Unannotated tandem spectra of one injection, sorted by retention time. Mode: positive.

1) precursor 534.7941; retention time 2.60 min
**Dominant (33-100%)** 127.0708	155.0668	252.1247
**Intermediate (8-33%)** 128.0733	224.1287	349.1882	380.2235	457.7497	458.2738	516.2457

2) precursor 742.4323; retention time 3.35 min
**Dominant (33-100%)** 211.1330	310.2055	394.0748	425.2338	524.3062	528.3383
**Intermediate (8-33%)** 183.1382	312.1486	395.0807	423.2979

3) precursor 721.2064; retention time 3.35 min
**Dominant (33-100%)** 372.0952	373.0964
**Intermediate (8-33%)** 204.0828	213.0537	294.1145	374.0891	562.5092
**Minor (0-8%)** 86.0832	291.1828	321.1049

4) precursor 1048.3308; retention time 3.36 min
**Dominant (33-100%)** 160.0286	350.1098
**Intermediate (8-33%)** 160.0547	348.1180	351.1165	372.0930	372.1611	394.0823	697.0305	769.1700

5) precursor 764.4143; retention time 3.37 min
**Dominant (33-100%)** 764.4124
**Intermediate (8-33%)** 133.0458	191.0930	214.0481	266.8222	337.0943	394.0921	451.2197	649.0403	762.1295

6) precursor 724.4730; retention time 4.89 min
**Dominant (33-100%)** 437.1891
**Intermediate (8-33%)** 310.2624	311.2747	438.1925	439.1948
**Minor (0-8%)** 192.8174	229.9460	275.0981	378.9495	539.3029

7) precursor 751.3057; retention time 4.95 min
**Dominant (33-100%)** 437.1880
**Intermediate (8-33%)** 147.1006	157.0707	184.0650	281.0982	436.4325	438.1922	518.0223
**Minor (0-8%)** 496.3507	708.0109

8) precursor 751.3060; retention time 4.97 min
**Dominant (33-100%)** 437.1884	438.1943
**Intermediate (8-33%)** 184.0564	439.1961
**Minor (0-8%)** 149.1160	336.1132	385.8335	414.8692	415.0029	441.9398

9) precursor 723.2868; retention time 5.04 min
**Dominant (33-100%)** 337.0965	338.1075	437.1895
**Intermediate (8-33%)** 168.0268	192.8781	337.1603	339.1050	361.2633	409.1701	438.1953

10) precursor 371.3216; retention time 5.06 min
**Dominant (33-100%)** 268.2569
**Intermediate (8-33%)** 109.0806	201.0470	241.0717	269.2590	270.2561
**Minor (0-8%)** 97.9716	129.0743	226.0318	267.0238

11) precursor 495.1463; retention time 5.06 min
**Dominant (33-100%)** 437.1885
**Intermediate (8-33%)** 87.9585	98.9542	184.0658	229.0726	311.2505	314.7392	332.1164	427.2661	493.2116

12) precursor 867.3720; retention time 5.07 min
**Dominant (33-100%)** 453.1655
**Intermediate (8-33%)** 437.1915	454.1674	455.1625
**Minor (0-8%)** 167.0233	178.1585	205.0954	449.2419	453.0885	463.8445

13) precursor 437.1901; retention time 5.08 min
**Dominant (33-100%)** 437.1894
**Intermediate (8-33%)** 303.1126
**Minor (0-8%)** 108.0710	121.0839	157.0533	169.0392	221.1211	259.0925	304.1143	407.1599

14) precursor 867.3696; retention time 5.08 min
**Dominant (33-100%)** 453.1642	454.1686
**Intermediate (8-33%)** 455.1641
**Minor (0-8%)** 206.9158	359.0218	437.1891	438.1934	471.1642	569.0680	605.5494

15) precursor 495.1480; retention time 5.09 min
**Dominant (33-100%)** 437.1901	438.1928
**Intermediate (8-33%)** 277.0667	311.2480	437.2471	439.2056
**Minor (0-8%)** 91.0300	107.0750	135.0647	160.9944

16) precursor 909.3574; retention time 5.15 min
**Dominant (33-100%)** 437.1904	438.1932
**Intermediate (8-33%)** 419.9423	439.2015	457.8018	479.8730	494.3233	495.1512	497.1477	498.1582

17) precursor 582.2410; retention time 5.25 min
**Dominant (33-100%)** 437.1895
**Intermediate (8-33%)** 166.0715	238.8054	265.0979	303.1254	433.0013	438.1901	438.2416	439.1924	543.1928

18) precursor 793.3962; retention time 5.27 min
**Dominant (33-100%)** 437.1892
**Intermediate (8-33%)** 86.0760	111.1035	125.1184	184.0598	336.3469	439.1977	511.1235	605.5453	606.5573

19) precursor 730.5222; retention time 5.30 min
**Dominant (33-100%)** 316.3149
**Intermediate (8-33%)** 104.0902	242.1346	274.0669	314.0517	314.2948	317.3193	437.1947	438.1950	605.2045

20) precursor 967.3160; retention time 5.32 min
**Dominant (33-100%)** 437.1879
**Intermediate (8-33%)** 438.1935	512.1285	515.1051
**Minor (0-8%)** 142.9278	397.0587	505.7487	514.2018	526.7779	549.0771

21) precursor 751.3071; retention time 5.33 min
**Dominant (33-100%)** 337.0990	437.1884
**Intermediate (8-33%)** 338.0995	338.2976	438.1922
**Minor (0-8%)** 119.0686	201.1118	324.3585	437.2587	439.1992

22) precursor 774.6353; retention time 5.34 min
**Dominant (33-100%)** 184.0637
**Intermediate (8-33%)** 134.0085	185.0642	318.8611	358.9840	362.8778	363.1635	365.1328	437.1846	774.6272

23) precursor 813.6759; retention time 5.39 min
**Dominant (33-100%)** 184.0610
**Intermediate (8-33%)** 119.0666	278.9098	292.0863	399.1096	399.1692	437.1880	438.1959	530.1326	813.6705

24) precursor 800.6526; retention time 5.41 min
**Dominant (33-100%)** 184.0625	219.1636
**Intermediate (8-33%)** 119.0708	156.1701	194.9934	339.2917	348.9682	387.1705	393.2887	437.2046

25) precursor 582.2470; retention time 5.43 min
**Dominant (33-100%)** 437.1892	438.1875
**Intermediate (8-33%)** 167.0370	210.9559	255.0282	303.1108	310.9170	376.8045	419.0260	420.9734

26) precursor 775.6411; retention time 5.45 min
**Dominant (33-100%)** 184.0616
**Intermediate (8-33%)** 84.0022	152.9989	185.0655	361.2581	437.1923	438.1959	606.5385	634.5725
**Minor (0-8%)** 333.2043

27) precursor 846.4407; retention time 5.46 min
**Dominant (33-100%)** 415.2072	437.1896
**Intermediate (8-33%)** 119.0694	281.1250
**Minor (0-8%)** 208.8851	287.2176	385.2798	393.9239	430.6864	626.8095

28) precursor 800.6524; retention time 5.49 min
**Dominant (33-100%)** 184.0611	437.1902
**Intermediate (8-33%)** 185.0570	186.1241	219.1606	370.1776	403.1625	415.2040	798.6570	800.6566

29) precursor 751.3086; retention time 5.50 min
**Dominant (33-100%)** 437.1905	438.1946
**Intermediate (8-33%)** 184.0638	337.0987	439.1875
**Minor (0-8%)** 52.0426	287.2344	313.3195	338.1005	361.2757

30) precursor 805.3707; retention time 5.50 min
**Dominant (33-100%)** 437.1898	438.1924
**Intermediate (8-33%)** 243.1070	363.2871	391.1577	439.1999
**Minor (0-8%)** 184.0563	303.1171	392.2330	437.2779

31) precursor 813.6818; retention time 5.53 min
**Dominant (33-100%)** 184.0621
**Intermediate (8-33%)** 114.1142	138.0455	198.0171	207.9868	359.9191	391.9458	437.1907	496.1255	556.3273

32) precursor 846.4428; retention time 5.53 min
**Dominant (33-100%)** 437.1908
**Intermediate (8-33%)** 101.0758	184.0620	185.1031	337.0984	415.1984	416.2112	438.1898	495.1519	719.3286

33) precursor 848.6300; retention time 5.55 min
**Dominant (33-100%)** 184.0643	437.1906	438.1893
**Intermediate (8-33%)** 117.0740	134.9893	175.1174	357.0847	406.1057	473.7786	503.0746

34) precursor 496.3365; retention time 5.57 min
**Dominant (33-100%)** 184.0617
**Intermediate (8-33%)** 104.0891	124.9853	185.0635	248.0635	258.1011	313.2701	316.1691	352.3260	496.3344

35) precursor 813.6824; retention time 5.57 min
**Dominant (33-100%)** 184.0599
**Intermediate (8-33%)** 171.0164	207.9904	221.1625	249.9174	313.9813	338.2782	381.9312	437.1841	508.9145

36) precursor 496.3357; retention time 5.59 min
**Dominant (33-100%)** 184.0621
**Intermediate (8-33%)** 97.9716	104.0914	182.9750	313.2630	326.9881	353.1808	371.1610	437.1883	494.5632

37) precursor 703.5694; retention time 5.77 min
**Dominant (33-100%)** 184.0605
**Intermediate (8-33%)** 134.9884	185.0661	227.2468	279.2682	360.1904	366.0088	437.1930	518.0542	562.5048

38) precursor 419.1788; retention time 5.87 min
**Dominant (33-100%)** 419.1781
**Intermediate (8-33%)** 120.0731	277.0965	321.1436	337.3026
**Minor (0-8%)** 119.0721	130.0565	135.0647	161.0827	319.2199

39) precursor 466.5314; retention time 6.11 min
**Dominant (33-100%)** 466.5281
**Intermediate (8-33%)** 89.0411	133.0693	176.0605	177.0983	239.1451	265.1624	283.1657	464.3047
**Minor (0-8%)** 112.0822

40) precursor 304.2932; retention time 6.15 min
**Dominant (33-100%)** 304.2952
**Intermediate (8-33%)** 80.0313	91.0338	133.0482	143.0729	155.0096	178.0816	198.0646	227.0431	265.1074

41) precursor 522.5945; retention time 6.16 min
**Dominant (33-100%)** 522.5945
**Intermediate (8-33%)** 104.0842	149.0555	150.9841	184.0604	222.1274	266.9686	267.2122	270.3018	520.4326

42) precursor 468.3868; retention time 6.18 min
**Dominant (33-100%)** 466.5318
**Intermediate (8-33%)** 133.0726	176.0578	294.3099	448.3153	466.3825
**Minor (0-8%)** 108.0152	173.0478	201.2529	449.8277

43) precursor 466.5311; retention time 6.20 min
**Dominant (33-100%)** 466.5314
**Intermediate (8-33%)** 112.9849	147.0037	176.0544	215.1315	223.0438	237.1368	242.2785	294.3018	391.1011

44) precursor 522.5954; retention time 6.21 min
**Dominant (33-100%)** 522.5912
**Intermediate (8-33%)** 62.9394	162.0404	168.0216	184.0603	395.0529	491.9584	502.4860	508.5287
**Minor (0-8%)** 253.2250

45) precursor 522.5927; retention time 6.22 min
**Dominant (33-100%)** 522.5912
**Intermediate (8-33%)** 147.0356	233.0069	259.7197	270.3091	298.3126	337.1019	383.6970	462.2360	493.3925

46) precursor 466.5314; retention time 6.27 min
**Dominant (33-100%)** 466.5320
**Minor (0-8%)** 89.0416	111.0638	155.9493	188.1422	214.2375	234.0674	270.3315	276.0488	359.1126

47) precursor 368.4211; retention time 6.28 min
**Dominant (33-100%)** 91.0965	105.0550	109.0850	119.0775	145.0536	147.0671	267.1865	324.3157	325.3187	355.8276

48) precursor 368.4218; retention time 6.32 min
**Dominant (33-100%)** 368.4223
**Intermediate (8-33%)** 101.0399	132.9681	159.1032	176.0527	201.1191	252.7385	256.2142	324.3188	325.3230

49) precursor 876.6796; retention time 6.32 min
**Dominant (33-100%)** 184.0619
**Intermediate (8-33%)** 186.0674	358.9658	399.2528	423.9651	603.5244	646.2996	669.6186	817.6036	876.6725

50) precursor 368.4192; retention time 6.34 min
**Dominant (33-100%)** 368.4202
**Intermediate (8-33%)** 93.0521	145.0896	146.9924	163.1333	201.1149	245.2196	309.3212	324.3109	325.3341

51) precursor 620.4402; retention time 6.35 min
**Dominant (33-100%)** 620.4404
**Intermediate (8-33%)** 119.0710	133.0714	140.0571	270.3069	284.3144	286.3022	337.1042	382.7247	477.9856

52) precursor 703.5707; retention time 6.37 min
**Dominant (33-100%)** 184.0621
**Intermediate (8-33%)** 133.0727	339.2758	667.2469
**Minor (0-8%)** 124.9806	176.0500	177.0988	221.1301	337.2670	503.3335

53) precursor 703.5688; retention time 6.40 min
**Dominant (33-100%)** 184.0618
**Intermediate (8-33%)** 127.0943	185.0629	337.2647	338.2758	340.2829
**Minor (0-8%)** 134.9885	306.2691	364.2527	703.5655

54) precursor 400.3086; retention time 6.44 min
**Dominant (33-100%)** 400.3084
**Intermediate (8-33%)** 210.0334	217.0948	258.2261	265.8560	299.1274	312.2827	313.2882	335.3927	373.2212

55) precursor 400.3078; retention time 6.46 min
**Dominant (33-100%)** 155.1409	178.0817	400.3042
**Intermediate (8-33%)** 130.1087	145.0823	178.9077	184.1954	217.0898	233.1284	264.1600

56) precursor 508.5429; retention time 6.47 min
**Dominant (33-100%)** 508.5412
**Intermediate (8-33%)** 84.0606	88.0556	190.0257	207.0876	210.0764	255.2285	256.2554	285.2937	373.9818

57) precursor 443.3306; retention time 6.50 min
**Dominant (33-100%)** 443.3295
**Intermediate (8-33%)** 161.1205	162.9629	168.0267	175.0068	261.1152	281.1217	352.3483	370.7438	403.4099

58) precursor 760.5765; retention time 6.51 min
**Dominant (33-100%)** 184.0607
**Intermediate (8-33%)** 81.9375	89.0396	134.0730	175.0857	184.0939	185.0625	508.1164	547.3347	744.3171

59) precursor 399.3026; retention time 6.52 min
**Dominant (33-100%)** 399.3010
**Intermediate (8-33%)** 95.0573	104.9846	150.0765	171.0215	184.8865	206.8813	296.2934	340.3541	363.2033

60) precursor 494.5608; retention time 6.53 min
**Dominant (33-100%)** 494.5621
**Intermediate (8-33%)** 90.9579	134.9906	144.0923	235.9412	270.3080	277.0962	413.3265	419.4939	492.5177

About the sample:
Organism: Homo sapiens
Mass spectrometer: maXis
Material: mouth rinse
Method: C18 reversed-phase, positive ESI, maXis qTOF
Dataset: Cross Sectional CF Sputum Samples
